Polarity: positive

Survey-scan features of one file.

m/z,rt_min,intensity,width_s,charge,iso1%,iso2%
186.963,2.98,3.2e1,4,-,-,-
391.284,2.98,7.1e0,4,-,-,-
112.954,2.98,6.9e0,4,-,-,-
100.508,2.98,5.1e0,2,-,-,-
102.025,2.98,4.1e0,12,-,-,-
114.969,2.99,1.0e1,3,-,-,-
587.289,2.99,2.0e0,5,-,-,-
114.078,2.99,1.1e1,5,-,-,-
137.069,3.00,5.1e0,6,-,-,-
373.276,3.01,5.1e0,5,-,-,-
377.168,3.01,2.0e0,5,-,-,-
149.947,3.03,4.4e0,6,-,-,-
208.958,3.04,4.1e0,5,-,-,-
501.129,3.04,8.9e1,3,-,-,-
100.504,3.05,5.1e0,3,-,-,-
585.200,3.05,4.1e0,4,-,-,-
112.012,3.06,1.0e1,5,-,-,-
294.154,3.06,2.0e0,4,-,-,-
116.075,3.07,9.6e0,4,-,-,-
117.937,3.08,1.3e1,11,-,-,-
218.122,3.08,7.1e0,3,-,-,-
363.150,3.08,6.9e0,3,-,-,-
410.202,3.08,3.0e0,4,-,-,-
151.046,3.10,7.1e0,3,-,-,-
446.278,3.10,6.3e0,4,-,-,-
130.006,3.10,3.0e0,5,-,-,-
113.965,3.11,5.0e1,10,-,-,-
229.161,3.11,4.5e1,5,-,-,-
110.020,3.11,8.7e0,7,-,-,-
502.125,3.12,4.1e0,3,-,-,-
141.965,3.13,5.0e1,13,-,-,-
370.176,3.13,4.1e0,3,-,-,-
157.037,3.13,4.1e0,4,-,-,-
398.226,3.13,3.0e0,5,-,-,-
158.968,3.14,1.0e2,24,-,-,-
115.970,3.15,1.1e1,3,-,-,-
114.085,3.15,1.2e1,7,-,-,-
124.963,3.17,2.0e0,5,-,-,-
130.063,3.19,1.6e1,4,-,-,-
157.043,3.20,6.1e0,4,-,-,-
307.178,3.22,8.3e1,2,-,-,-
413.153,3.22,4.7e0,3,-,-,-
111.992,3.26,1.5e1,4,-,-,-
117.943,3.29,8.1e0,6,-,-,-
143.956,3.29,7.4e0,7,-,-,-
128.956,3.30,4.6e1,12,-,-,-
186.950,3.31,2.5e1,4,-,-,-
156.966,3.31,9.1e0,4,-,-,-
149.055,3.31,6.1e0,6,-,-,-
208.946,3.31,3.0e0,8,-,-,-
141.964,3.34,4.3e1,9,-,-,-
433.219,3.35,3.6e0,4,-,-,-
115.960,3.36,8.1e0,5,-,-,-
126.957,3.38,6.1e0,3,-,-,-
114.076,3.39,1.1e1,8,-,-,-
112.959,3.39,9.1e0,3,-,-,-
112.010,3.40,1.9e1,4,-,-,-
102.097,3.40,5.9e0,4,-,-,-
130.017,3.40,4.1e0,4,-,-,-
149.973,3.40,4.1e0,5,-,-,-
130.972,3.41,5.7e1,19,-,-,-
102.022,3.42,7.1e0,5,-,-,-
111.026,3.43,3.6e1,10,-,-,-
115.963,3.44,2.0e1,4,-,-,-
128.955,3.45,5.7e1,5,-,-,-
112.962,3.47,1.5e1,4,-,-,-
111.986,3.48,1.8e1,5,-,-,-
186.958,3.48,3.0e1,6,-,-,-
154.995,3.48,1.4e1,5,-,-,-
102.017,3.48,6.1e0,4,-,-,-
124.960,3.48,5.1e0,5,-,-,-
111.023,3.49,2.8e1,12,-,-,-
145.941,3.49,2.3e1,3,-,-,-
417.247,3.49,9.1e0,5,-,-,-
115.088,3.49,3.0e0,4,-,-,-
171.997,3.50,1.0e1,3,-,-,-
117.942,3.50,9.4e0,7,-,-,-
433.231,3.51,5.2e0,4,-,-,-
114.070,3.52,1.0e1,6,-,-,-
258.895,3.53,5.1e0,5,-,-,-
347.136,3.55,9.4e1,4,-,-,-
117.092,3.55,4.1e1,3,-,-,-
163.106,3.55,3.7e1,2,-,-,-
100.015,3.55,6.1e0,5,-,-,-
147.054,3.55,5.1e0,4,-,-,-
281.054,3.57,4.1e0,4,-,-,-
613.146,3.59,6.3e1,4,-,-,-
580.156,3.60,1.0e2,2,-,-,-
1162.306,3.60,3.1e1,3,-,-,-
102.093,3.60,7.1e0,5,-,-,-
112.016,3.62,1.7e1,6,-,-,-
186.964,3.64,3.1e1,4,-,-,-
117.934,3.64,1.1e1,3,-,-,-
113.967,3.69,6.3e1,39,-,-,-
114.078,3.71,1.3e1,4,-,-,-
128.956,3.73,5.3e1,15,-,-,-
111.021,3.74,3.2e1,7,-,-,-
408.191,3.75,7.1e1,4,-,-,-
208.948,3.75,7.1e0,4,-,-,-
171.993,3.76,1.1e1,6,-,-,-
597.156,3.80,6.0e1,3,-,-,-
1798.318,3.80,1.4e1,4,-,-,-
177.059,3.80,1.1e1,3,-,-,-
562.149,3.81,8.6e0,3,-,-,-
632.102,3.81,5.1e0,6,-,-,-
128.953,3.81,3.5e1,4,-,-,-
683.075,3.81,2.7e1,2,-,-,-
111.990,3.81,1.6e1,6,-,-,-
445.162,3.81,1.2e1,5,-,-,-
141.967,3.82,4.5e1,7,-,-,-
728.200,3.83,1.3e1,3,-,-,-
158.965,3.85,8.2e1,3,-,-,-
112.011,3.86,1.1e1,5,-,-,-
114.972,3.87,9.1e0,2,-,-,-
100.506,3.87,6.1e0,5,-,-,-
112.973,3.89,1.0e1,4,-,-,-
130.971,3.90,6.1e1,15,-,-,-
114.079,3.90,1.1e1,5,-,-,-
159.966,3.91,9.3e0,4,-,-,-
233.090,3.92,8.2e1,3,-,-,-
665.101,3.92,3.6e1,4,-,-,-
112.964,3.92,9.6e0,4,-,-,-
102.088,3.92,6.9e0,3,-,-,-
158.970,3.94,8.5e1,4,-,-,-
158.007,3.94,9.1e0,6,-,-,-
177.070,3.96,9.1e0,6,-,-,-
117.941,3.96,6.1e0,5,-,-,-
371.157,3.97,6.1e0,5,-,-,-
422.166,3.97,6.2e1,3,-,-,-
115.962,3.97,1.1e1,4,-,-,-
110.018,3.97,1.1e1,6,-,-,-
102.011,3.97,5.6e0,3,-,-,-
155.070,3.98,5.1e0,4,-,-,-
113.966,4.00,6.0e1,17,1,12,-
158.967,4.02,9.4e1,13,-,-,-
141.960,4.02,4.7e1,3,-,-,-
610.277,4.02,4.5e1,3,-,-,-
1185.246,4.05,5.0e1,3,-,-,-
583.146,4.05,8.1e0,3,-,-,-
171.153,4.05,7.9e0,6,-,-,-
1151.320,4.06,8.1e1,3,-,-,-
1749.272,4.06,2.5e1,2,-,-,-
666.095,4.06,2.3e1,3,-,-,-
669.066,4.06,1.0e1,3,-,-,-
572.273,4.06,8.1e0,3,-,-,-
115.959,4.07,6.1e0,4,-,-,-
141.965,4.09,4.1e1,3,-,-,-
115.963,4.09,1.2e1,6,-,-,-
611.163,4.10,9.0e1,4,-,-,-
128.956,4.12,4.6e1,10,-,-,-
111.022,4.13,3.9e1,5,-,-,-
111.988,4.13,2.0e1,3,-,-,-
110.019,4.13,1.3e1,5,-,-,-
100.512,4.14,6.1e0,5,-,-,-
1390.260,4.15,8.1e0,3,-,-,-
117.937,4.15,5.1e0,6,-,-,-
610.260,4.16,4.1e1,3,-,-,-
1183.285,4.16,2.9e1,4,-,-,-
667.061,4.17,1.3e1,3,-,-,-
580.147,4.19,7.1e0,3,-,-,-
598.178,4.20,1.4e1,4,-,-,-
100.509,4.23,7.0e0,5,-,-,-
626.181,4.24,4.1e0,3,-,-,-
127.970,4.25,4.1e0,4,-,-,-
171.992,4.26,9.1e0,3,-,-,-
339.082,4.27,3.6e1,5,-,-,-
115.965,4.28,1.8e1,4,-,-,-
773.193,4.30,6.1e0,5,-,-,-
114.076,4.30,1.3e1,3,-,-,-
186.963,4.32,3.5e1,4,-,-,-
462.118,4.33,5.1e0,4,-,-,-
100.509,4.35,1.2e1,5,-,-,-
128.954,4.36,5.7e1,10,-,-,-
105.035,4.38,3.5e1,3,-,-,-
567.166,4.39,9.9e0,4,-,-,-
565.166,4.40,6.0e1,5,-,-,-
114.075,4.40,1.1e1,4,-,-,-
320.097,4.40,9.1e0,4,-,-,-
840.143,4.41,4.9e1,4,-,-,-
771.236,4.41,2.8e1,4,-,-,-
177.060,4.41,2.1e1,4,-,-,-
110.017,4.41,8.1e0,4,-,-,-
665.080,4.42,1.9e1,4,-,-,-
111.987,4.42,1.8e1,5,-,-,-
149.966,4.42,6.1e0,5,-,-,-
143.957,4.45,1.2e1,3,-,-,-
139.982,4.46,7.6e0,9,-,-,-
112.959,4.47,7.1e0,5,-,-,-
186.962,4.47,3.7e1,8,-,-,-
209.096,4.47,1.8e1,4,-,-,-
177.057,4.49,1.2e1,5,-,-,-
130.971,4.52,5.7e1,28,-,-,-
145.935,4.52,1.3e1,5,-,-,-
755.307,4.52,4.1e0,3,-,-,-
141.967,4.52,4.4e1,4,-,-,-
715.163,4.52,3.3e1,4,-,-,-
111.523,4.53,9.1e0,5,-,-,-
127.046,4.53,5.1e0,5,-,-,-
625.174,4.54,4.1e1,4,-,-,-
143.962,4.54,9.1e0,4,-,-,-
